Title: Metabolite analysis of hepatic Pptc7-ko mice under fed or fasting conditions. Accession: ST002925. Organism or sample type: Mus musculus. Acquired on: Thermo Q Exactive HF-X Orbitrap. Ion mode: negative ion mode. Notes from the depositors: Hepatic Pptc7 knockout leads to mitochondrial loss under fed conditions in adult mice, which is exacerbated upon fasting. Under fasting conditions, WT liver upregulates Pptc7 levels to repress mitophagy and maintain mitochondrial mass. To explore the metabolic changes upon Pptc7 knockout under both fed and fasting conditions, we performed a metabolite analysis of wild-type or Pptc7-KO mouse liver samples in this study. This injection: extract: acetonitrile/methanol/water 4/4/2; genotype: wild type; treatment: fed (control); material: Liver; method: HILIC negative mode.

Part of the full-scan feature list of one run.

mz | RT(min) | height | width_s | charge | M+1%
512.8382 | 22.17 | 5.1e6 | 36 | 1 | 32
470.8276 | 22.17 | 4.6e6 | 29 | 1 | 35
508.8124 | 22.17 | 4.5e6 | 11 | 1 | 38
313.8975 | 22.17 | 4.5e6 | 20 | 1 | 14
336.8981 | 22.17 | 2.7e6 | 19 | 1 | 26
490.8020 | 22.17 | 2.3e6 | 17 | 1 | 39
155.9460 | 22.17 | 1.5e6 | 42 | 1 | 14
632.7721 | 22.17 | 1.4e6 | 16 | - | -
236.9179 | 22.17 | 1.4e6 | 22 | - | -
452.8716 | 22.17 | 1.2e6 | 34 | 1 | 30
628.7463 | 22.17 | 8.8e5 | 12 | 1 | 50
278.9301 | 22.17 | 8.5e5 | 16 | - | -
374.8619 | 22.17 | 8.1e5 | 14 | - | -
530.7938 | 22.17 | 7.9e5 | 14 | - | -
335.9020 | 22.17 | 7.6e5 | 15 | - | -
513.7831 | 22.17 | 7.1e5 | 17 | - | -
256.8687 | 22.17 | 7.1e5 | 18 | - | -
116.9275 | 22.18 | 5.3e6 | 12 | - | -
452.8171 | 22.18 | 4.7e6 | 29 | 1 | 30
392.8505 | 22.18 | 4.5e6 | 42 | 1 | 28
332.8836 | 22.18 | 2.6e6 | 58 | - | -
434.8062 | 22.18 | 2.4e6 | 31 | - | -
196.9016 | 22.18 | 1.9e6 | 27 | - | -
450.8341 | 22.18 | 8.2e5 | 58 | - | -
236.9253 | 22.18 | 7.2e5 | 15 | - | -
75.0076 | 22.18 | 6.8e5 | 10 | - | -
275.9301 | 22.19 | 5.4e6 | 23 | 1 | 18
284.2674 | 22.19 | 3.9e6 | 56 | - | -
76.9689 | 22.19 | 1.4e6 | 5 | - | -
132.9533 | 22.19 | 5.9e5 | 17 | - | -
124.0006 | 22.20 | 2.3e6 | 34 | - | -
134.0462 | 22.20 | 1.8e6 | 71 | - | -
512.7835 | 22.20 | 1.7e6 | 22 | - | -
166.0170 | 22.20 | 8.1e5 | 41 | - | -
311.0047 | 22.20 | 7.4e5 | 13 | - | -
371.9223 | 22.20 | 6.6e5 | 24 | - | -
575.8024 | 22.20 | 6.5e5 | 12 | - | -
155.0362 | 22.20 | 6.3e5 | 24 | - | -
111.0189 | 22.20 | 6.0e5 | 70 | - | -
103.0390 | 22.21 | 9.4e5 | 58 | - | -
84.9501 | 22.21 | 3.6e6 | 10 | - | -
136.9902 | 22.21 | 2.5e6 | 18 | - | -
232.8566 | 22.21 | 1.0e6 | 4 | - | -
126.9041 | 22.21 | 9.6e5 | 60 | - | -
140.9852 | 22.21 | 8.2e5 | 14 | - | -
379.2519 | 22.22 | 1.9e6 | 32 | 1 | 27
87.0077 | 22.22 | 9.2e5 | 55 | - | -
457.2293 | 22.22 | 8.7e5 | 27 | 1 | 25
633.7717 | 22.22 | 5.8e5 | 12 | - | -
233.1584 | 22.23 | 1.6e6 | 7 | - | -
310.5472 | 22.23 | 1.5e6 | 7 | - | -
292.5670 | 22.23 | 1.4e6 | 17 | - | -
232.9875 | 22.23 | 1.2e6 | 16 | - | -
485.2823 | 22.23 | 1.1e6 | 42 | - | -
227.2013 | 22.23 | 1.0e6 | 46 | - | -
394.8466 | 22.23 | 9.4e5 | 26 | - | -
311.2627 | 22.23 | 8.8e5 | 5 | - | -
293.2213 | 22.23 | 8.6e5 | 5 | - | -
155.1278 | 22.23 | 8.4e5 | 10 | - | -
436.8035 | 22.23 | 6.3e5 | 26 | - | -
293.1766 | 22.23 | 5.9e5 | 8 | - | -
232.6941 | 22.25 | 2.9e6 | 20 | - | -
154.8758 | 22.25 | 1.5e6 | 20 | - | -
85.0033 | 22.25 | 1.4e6 | 17 | - | -
241.2169 | 22.26 | 6.3e5 | 45 | - | -
124.0063 | 22.27 | 5.0e6 | 30 | - | -
101.0597 | 22.27 | 1.6e6 | 50 | - | -
76.9689 | 22.27 | 1.1e6 | 24 | - | -
75.0076 | 22.27 | 7.7e5 | 46 | - | -
143.1068 | 22.27 | 7.4e5 | 50 | - | -
129.0911 | 22.27 | 6.6e5 | 44 | - | -
128.0343 | 22.28 | 2.1e6 | 31 | - | -
137.9855 | 22.28 | 1.5e6 | 43 | - | -
91.0291 | 22.28 | 1.2e6 | 7 | - | -
232.9913 | 22.29 | 1.0e6 | 7 | - | -
232.8612 | 22.29 | 9.3e5 | 15 | - | -
116.9275 | 22.30 | 4.4e6 | 9 | - | -
124.0006 | 22.30 | 2.6e6 | 9 | - | -
93.0084 | 22.30 | 1.5e6 | 30 | - | -
112.0505 | 22.30 | 1.4e6 | 5 | - | -
279.2325 | 22.30 | 9.2e5 | 78 | - | -
277.9272 | 22.30 | 6.0e5 | 22 | - | -
84.9501 | 22.31 | 4.3e6 | 36 | - | -
351.2205 | 22.31 | 2.9e6 | 38 | - | -
248.9729 | 22.31 | 2.7e6 | 51 | - | -
162.9815 | 22.31 | 2.3e6 | 67 | - | -
85.0032 | 22.31 | 1.6e6 | 8 | - | -
171.1018 | 22.33 | 7.6e5 | 60 | - | -
106.9798 | 22.33 | 6.5e5 | 54 | - | -
160.9105 | 22.35 | 7.6e5 | 77 | - | -
281.2483 | 22.36 | 2.4e6 | 50 | - | -
199.1697 | 22.36 | 2.2e6 | 61 | - | -
157.1224 | 22.36 | 9.6e5 | 50 | - | -
429.1976 | 22.36 | 8.8e5 | 31 | - | -
269.2121 | 22.36 | 6.1e5 | 66 | - | -
269.2484 | 22.36 | 6.0e5 | 48 | 1 | 26
135.9700 | 22.37 | 2.8e6 | 23 | - | -
311.2522 | 22.37 | 8.0e5 | 13 | - | -
293.2116 | 22.37 | 7.2e5 | 26 | 1 | 25
136.9902 | 22.38 | 2.1e6 | 6 | - | -
